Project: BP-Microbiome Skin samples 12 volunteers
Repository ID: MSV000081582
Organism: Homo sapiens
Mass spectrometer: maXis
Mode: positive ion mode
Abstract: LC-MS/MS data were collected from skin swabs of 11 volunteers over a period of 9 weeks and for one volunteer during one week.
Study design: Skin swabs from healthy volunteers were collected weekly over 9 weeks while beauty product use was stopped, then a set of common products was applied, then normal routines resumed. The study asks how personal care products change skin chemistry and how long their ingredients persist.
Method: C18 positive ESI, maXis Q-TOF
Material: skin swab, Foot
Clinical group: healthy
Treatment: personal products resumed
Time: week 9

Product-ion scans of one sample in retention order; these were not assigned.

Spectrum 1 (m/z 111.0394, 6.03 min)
87.0048: 81 | 92.9383: 39 | 97.0142: 71 | 98.0074: 50 | 99.0097: 55 | 100.0111: 100 | 100.0330: 73.

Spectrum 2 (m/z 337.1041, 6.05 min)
89.0586: 20 | 95.0486: 34 | 103.0558: 18 | 128.1048: 28 | 128.1543: 11 | 277.1793: 30 | 319.0802: 23 | 319.2826: 10 | 335.1686: 15 | 335.2414: 22 | 337.1016: 100.

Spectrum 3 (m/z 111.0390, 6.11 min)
89.5094: 82 | 89.8520: 47 | 90.5278: 24 | 97.0278: 58 | 98.5099: 68 | 99.5307: 100 | 102.0330: 69 | 106.4082: 25 | 108.5187: 69 | 108.5515: 79 | 111.0365: 48.

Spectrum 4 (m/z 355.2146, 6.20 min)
89.0585: 15 | 101.0995: 38 | 107.0714: 100 | 141.1347: 36 | 183.1355: 39 | 184.0755: 46 | 205.0371: 38 | 210.1569: 35 | 211.2072: 26 | 217.8748: 44 | 220.9431: 31 | 223.1677: 38 | 233.1876: 28 | 247.0636: 15 | 253.2606: 45 | 275.2661: 31 | 293.2111: 27 | 302.9580: 24 | 311.0386: 38 | 320.2528: 27 | 334.3754: 4 | 336.1881: 31 | 336.8917: 43 | 336.9430: 43 | 351.1604: 31 | 353.1936: 33 | 353.2646: 30.

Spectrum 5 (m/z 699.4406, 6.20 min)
78.0107: 22 | 115.1161: 23 | 167.1058: 29 | 227.1469: 17 | 241.1223: 16 | 245.1332: 16 | 248.2085: 16 | 267.1962: 19 | 287.1429: 16 | 341.1487: 19 | 343.1638: 17 | 345.2328: 18 | 357.2487: 16 | 364.9650: 17 | 401.1819: 18 | 407.2689: 18 | 419.3199: 16 | 455.3512: 18 | 471.2465: 24 | 473.8826: 19 | 511.3450: 18 | 519.1998: 16 | 575.0162: 19 | 625.4219: 25 | 683.4426: 17 | 697.3778: 18 | 697.4327: 29 | 699.4377: 100.

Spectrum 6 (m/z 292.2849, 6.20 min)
121.0606: 81 | 137.0950: 74 | 160.0181: 42 | 207.0332: 62 | 220.2138: 59 | 221.1145: 58 | 232.9266: 67 | 235.1100: 52 | 247.2167: 60 | 274.9529: 23 | 275.1968: 27 | 275.2577: 100 | 276.2333: 38 | 277.8248: 40 | 277.9308: 38 | 278.7367: 40.

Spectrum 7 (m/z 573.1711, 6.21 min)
81.0688: 12 | 126.1033: 11 | 161.1366: 12 | 199.0597: 8 | 207.1391: 9 | 233.0753: 10 | 247.2324: 10 | 275.1639: 10 | 297.2382: 8 | 313.1985: 8 | 343.1160: 11 | 352.2827: 8 | 356.8644: 10 | 357.0748: 9 | 366.1471: 12 | 373.2372: 8 | 381.1828: 12 | 395.2870: 10 | 400.1753: 8 | 466.7693: 11 | 513.2921: 9 | 518.3125: 10 | 521.3401: 9 | 529.1443: 9 | 541.2762: 9 | 552.3582: 9 | 571.3564: 9 | 573.1725: 100.

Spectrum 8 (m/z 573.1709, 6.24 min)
115.1119: 22 | 125.0986: 15 | 150.0617: 20 | 177.1375: 20 | 179.0906: 17 | 191.1273: 17 | 227.1979: 22 | 233.0796: 36 | 240.2343: 19 | 267.9605: 17 | 277.2322: 17 | 279.2350: 15 | 313.2690: 17 | 337.2717: 16 | 366.2111: 24 | 367.3083: 23 | 381.1680: 28 | 399.3249: 19 | 400.1993: 17 | 429.1385: 22 | 486.9848: 18 | 495.3378: 17 | 517.3130: 16 | 540.3657: 16 | 559.3840: 15 | 571.3112: 18 | 571.3994: 21 | 573.1733: 100.

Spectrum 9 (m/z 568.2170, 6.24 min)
101.0915: 32 | 127.0808: 23 | 149.0594: 89 | 149.1499: 25 | 150.0592: 26 | 163.0780: 36 | 179.1092: 34 | 193.0827: 27 | 197.0901: 22 | 201.1294: 41 | 202.1230: 30 | 213.1068: 25 | 277.1428: 23 | 326.2718: 23 | 340.1767: 25 | 341.1013: 100 | 342.1005: 24 | 365.1361: 23 | 442.3339: 23 | 451.2798: 26 | 457.2666: 27 | 525.2693: 24 | 529.1628: 23 | 531.2822: 25 | 551.3337: 33 | 565.3710: 28 | 566.3168: 27 | 568.2106: 29.

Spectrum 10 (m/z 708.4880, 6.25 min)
124.0779: 4 | 124.9986: 3 | 148.9882: 3 | 155.0977: 3 | 169.0983: 3 | 177.1115: 2 | 189.1647: 2 | 194.1347: 3 | 213.1677: 2 | 227.1290: 2 | 235.1986: 3 | 263.2015: 3 | 287.1363: 3 | 299.2672: 3 | 322.1198: 2 | 330.2516: 3 | 334.1866: 3 | 347.2194: 2 | 354.2347: 10 | 355.2329: 3 | 359.1902: 2 | 365.1368: 100 | 366.1386: 26 | 367.1422: 3 | 506.4067: 3 | 619.3867: 3 | 706.4451: 3 | 708.4874: 6.

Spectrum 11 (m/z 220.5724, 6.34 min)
105.0351: 100 | 141.0237: 10 | 164.0746: 26 | 178.0916: 16 | 179.0666: 32 | 197.0119: 36 | 201.1236: 13 | 209.0646: 23 | 210.1338: 6 | 215.0181: 25 | 218.0773: 28.

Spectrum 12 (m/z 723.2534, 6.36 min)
89.0586: 15 | 153.0940: 13 | 157.0846: 11 | 173.1575: 13 | 181.0807: 15 | 185.0965: 15 | 227.1290: 14 | 309.2078: 11 | 333.3258: 13 | 337.1585: 12 | 337.2107: 10 | 352.8875: 12 | 357.1650: 10 | 365.2424: 13 | 381.1110: 100 | 382.1176: 27 | 382.1516: 12 | 401.1582: 12 | 419.3241: 13 | 437.1854: 15 | 437.2894: 14 | 471.3372: 12 | 488.2270: 11 | 499.2388: 11 | 535.2897: 11 | 561.3462: 13 | 721.3516: 11 | 721.4467: 11.

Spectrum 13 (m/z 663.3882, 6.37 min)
144.0331: 26 | 183.1221: 22 | 193.1278: 22 | 195.1775: 33 | 203.1113: 35 | 233.1786: 29 | 246.1473: 35 | 281.1316: 27 | 281.2282: 23 | 291.1690: 24 | 301.1650: 27 | 311.2211: 23 | 319.1759: 28 | 321.1536: 27 | 340.1656: 24 | 344.2216: 24 | 353.1714: 27 | 358.6919: 25 | 365.1364: 100 | 366.1408: 25 | 428.3687: 27 | 430.2840: 24 | 456.4507: 23 | 602.4941: 33 | 630.1789: 25 | 642.4443: 35 | 645.3852: 25 | 661.3605: 23.

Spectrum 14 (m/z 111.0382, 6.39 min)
80.0234: 91 | 88.0233: 98 | 91.0241: 18 | 96.0123: 100 | 97.0122: 97 | 98.0094: 88 | 106.8681: 9.

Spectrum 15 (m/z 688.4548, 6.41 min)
181.0512: 41 | 187.0788: 54 | 192.1455: 49 | 227.1259: 100 | 233.1360: 60 | 274.9792: 46 | 277.1030: 43 | 297.1798: 47 | 319.1900: 52 | 321.2034: 47 | 337.1474: 52 | 337.2971: 45 | 341.2369: 54 | 357.2100: 43 | 387.2575: 43 | 392.2062: 49 | 408.8954: 54 | 417.1084: 47 | 430.2220: 47 | 437.1396: 46 | 437.3170: 59 | 439.1202: 46 | 503.3780: 63 | 505.3244: 65 | 539.3723: 45 | 653.3787: 46 | 670.4050: 43 | 686.3957: 43.

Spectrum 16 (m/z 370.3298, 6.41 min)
80.9472: 58 | 97.1061: 74 | 109.0700: 82 | 122.9269: 91 | 126.0363: 95 | 137.0926: 58 | 154.9368: 76 | 160.9449: 24 | 165.1279: 92 | 172.9404: 46 | 175.9756: 46 | 269.2570: 58 | 282.3461: 32 | 283.2788: 100 | 295.2297: 54 | 305.1592: 55 | 310.3763: 31 | 310.8879: 39 | 319.2291: 72 | 323.3124: 73 | 337.2131: 57 | 352.2416: 66 | 353.2758: 45 | 353.4029: 37 | 354.0834: 37 | 354.7795: 27 | 355.1912: 42 | 355.9187: 38.

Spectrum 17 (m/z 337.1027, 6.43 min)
101.0595: 41 | 107.0675: 41 | 107.0860: 55 | 109.0263: 31 | 110.9841: 22 | 133.0840: 47 | 143.1088: 23 | 147.1198: 45 | 191.1080: 38 | 197.1235: 35 | 237.1199: 23 | 245.2266: 22 | 261.0546: 35 | 273.1856: 30 | 305.9549: 36 | 309.0853: 41 | 317.0591: 47 | 335.1238: 78 | 337.1062: 100.

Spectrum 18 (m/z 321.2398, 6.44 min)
97.1002: 45 | 131.0872: 45 | 137.1019: 23 | 141.1229: 11 | 173.1339: 41 | 176.1444: 49 | 201.9561: 41 | 212.1645: 42 | 221.1174: 19 | 263.1917: 43 | 278.2358: 50 | 287.2641: 23 | 303.1758: 41 | 303.2141: 34 | 305.2737: 29 | 307.1522: 37 | 311.1928: 30 | 321.2433: 100.

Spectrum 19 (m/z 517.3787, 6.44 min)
89.0567: 61 | 97.1002: 65 | 125.0941: 73 | 149.1328: 57 | 167.1032: 61 | 171.0997: 53 | 188.9568: 55 | 189.1181: 58 | 201.1772: 67 | 211.0974: 48 | 227.0690: 62 | 237.2179: 62 | 242.0801: 54 | 245.1373: 100 | 246.1302: 48 | 252.8874: 56 | 272.9129: 56 | 290.1284: 56 | 311.2563: 53 | 312.2598: 61 | 329.2515: 58 | 399.1974: 53 | 401.1898: 73 | 406.1984: 69 | 473.2466: 58 | 475.1383: 48 | 481.3555: 53 | 501.3416: 53.

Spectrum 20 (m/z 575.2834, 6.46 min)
127.1142: 18 | 133.0840: 20 | 158.9987: 24 | 167.1109: 20 | 187.0950: 23 | 195.0856: 20 | 218.0596: 18 | 233.0934: 18 | 237.2117: 19 | 241.1438: 26 | 263.1077: 21 | 287.1528: 24 | 301.1682: 26 | 310.1906: 19 | 365.1125: 22 | 365.2003: 23 | 366.2381: 25 | 369.1618: 21 | 391.2420: 20 | 455.3431: 18 | 496.4395: 18 | 528.3211: 20 | 539.3386: 25 | 540.9844: 20 | 557.3165: 20 | 559.2845: 19 | 573.2963: 20 | 575.2842: 100.

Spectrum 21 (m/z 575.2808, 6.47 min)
89.0603: 24 | 116.0307: 19 | 171.1047: 18 | 197.2126: 21 | 205.0754: 18 | 233.0204: 20 | 259.1564: 16 | 269.2274: 21 | 281.1479: 19 | 288.8530: 17 | 301.1533: 34 | 304.1769: 20 | 321.1710: 18 | 323.1977: 27 | 339.2198: 21 | 369.2228: 17 | 370.2242: 22 | 372.2389: 16 | 405.1530: 17 | 407.2845: 19 | 413.2131: 17 | 496.3950: 24 | 498.2436: 20 | 535.2936: 21 | 558.3069: 20 | 572.3826: 18 | 573.2938: 17 | 575.2877: 100.

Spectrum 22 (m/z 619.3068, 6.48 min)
125.0984: 7 | 137.1297: 11 | 140.0691: 8 | 153.1233: 8 | 177.1271: 11 | 203.1385: 13 | 204.9160: 8 | 229.1404: 8 | 243.1110: 7 | 243.9362: 8 | 265.1049: 9 | 283.2149: 8 | 321.2565: 7 | 339.1499: 8 | 347.8636: 9 | 352.9915: 9 | 399.2328: 7 | 419.2055: 8 | 473.2851: 14 | 481.2935: 7 | 499.3704: 11 | 500.3657: 8 | 538.9424: 11 | 577.3251: 9 | 584.7620: 8 | 594.3964: 11 | 601.2935: 10 | 619.3101: 100.

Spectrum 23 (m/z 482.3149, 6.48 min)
121.1012: 21 | 140.0691: 21 | 167.0645: 18 | 177.1139: 14 | 189.1288: 21 | 221.1083: 19 | 223.0012: 37 | 244.0799: 17 | 261.1443: 20 | 283.2639: 100 | 284.2647: 23 | 285.2693: 18 | 289.1909: 29 | 302.2454: 16 | 303.1827: 22 | 317.1685: 21 | 364.2434: 21 | 365.2419: 15 | 385.1397: 24 | 403.3624: 17 | 416.2233: 19 | 425.2673: 17 | 449.3344: 24 | 450.3252: 19 | 450.7978: 32 | 460.1696: 24 | 467.2971: 29 | 482.3099: 43.

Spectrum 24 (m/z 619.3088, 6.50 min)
132.0517: 9 | 175.0801: 10 | 227.1258: 6 | 237.1566: 9 | 279.1815: 6 | 281.0914: 6 | 331.9804: 7 | 339.2603: 7 | 349.1813: 8 | 354.8916: 6 | 366.2458: 7 | 371.1584: 8 | 395.9906: 9 | 399.2291: 7 | 401.2361: 7 | 407.4613: 7 | 455.9875: 6 | 458.2954: 7 | 477.9807: 8 | 499.3588: 27 | 500.3769: 8 | 505.1231: 8 | 512.7650: 6 | 529.2446: 7 | 567.3906: 7 | 596.0991: 6 | 617.3605: 18 | 619.3063: 100.

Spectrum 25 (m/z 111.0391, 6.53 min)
88.0223: 100 | 91.0297: 67 | 97.0356: 52 | 99.0116: 46.

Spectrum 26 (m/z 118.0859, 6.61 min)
114.9775: 12 | 118.0859: 100.

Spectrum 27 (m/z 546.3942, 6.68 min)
111.1139: 38 | 121.0649: 38 | 132.9900: 45 | 143.1111: 37 | 155.0654: 44 | 163.1514: 47 | 179.1090: 37 | 181.1206: 45 | 193.1248: 45 | 207.1761: 44 | 209.1177: 37 | 289.2147: 37 | 291.2275: 47 | 305.2180: 42 | 325.2094: 38 | 334.2189: 42 | 341.2073: 39 | 347.6932: 51 | 361.2751: 40 | 372.9604: 39 | 383.8107: 37 | 394.2834: 37 | 415.2426: 42 | 493.3433: 50 | 529.3776: 100 | 530.3691: 66 | 540.1108: 42 | 544.1099: 42.

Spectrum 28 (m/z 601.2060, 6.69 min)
109.0969: 17 | 113.0586: 19 | 116.9813: 22 | 159.0764: 18 | 201.1037: 17 | 216.9397: 17 | 226.9430: 18 | 233.0753: 71 | 238.1863: 22 | 239.1168: 23 | 246.0708: 23 | 325.2704: 18 | 341.1082: 24 | 361.1202: 23 | 364.7787: 17 | 374.1438: 22 | 381.0956: 55 | 382.1031: 20 | 385.1750: 26 | 388.8746: 20 | 413.3045: 19 | 473.3285: 22 | 487.3352: 17 | 513.3141: 18 | 545.2930: 16 | 555.2394: 18 | 593.9120: 19 | 601.2039: 100.

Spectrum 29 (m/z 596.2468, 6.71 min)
105.0325: 32 | 124.0799: 24 | 133.0839: 23 | 148.1389: 19 | 149.0588: 58 | 161.0860: 26 | 163.0744: 100 | 164.0769: 19 | 173.0474: 29 | 190.0978: 27 | 193.0856: 20 | 194.0983: 25 | 205.0185: 20 | 275.2460: 28 | 294.1612: 21 | 303.2068: 24 | 319.2252: 20 | 336.2205: 32 | 342.1147: 25 | 366.2265: 20 | 368.2913: 30 | 400.1548: 25 | 443.2910: 33 | 543.4142: 22 | 559.4347: 20 | 584.7908: 23 | 593.3789: 20 | 594.3187: 22.

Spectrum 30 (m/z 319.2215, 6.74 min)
85.9642: 75 | 95.0814: 37 | 117.0221: 14 | 177.1324: 55 | 190.9704: 31 | 211.2041: 41 | 218.9558: 47 | 234.7990: 14 | 235.2470: 29 | 237.1994: 21 | 243.0521: 45 | 249.0891: 54 | 259.1692: 38 | 263.3108: 30 | 265.2466: 24 | 283.2718: 36 | 284.9841: 34 | 285.2453: 45 | 286.2540: 42 | 294.8640: 34 | 300.3166: 37 | 301.2440: 34 | 302.2074: 41 | 303.2589: 100 | 304.2532: 30 | 313.1138: 36 | 317.2004: 34 | 319.2245: 39.
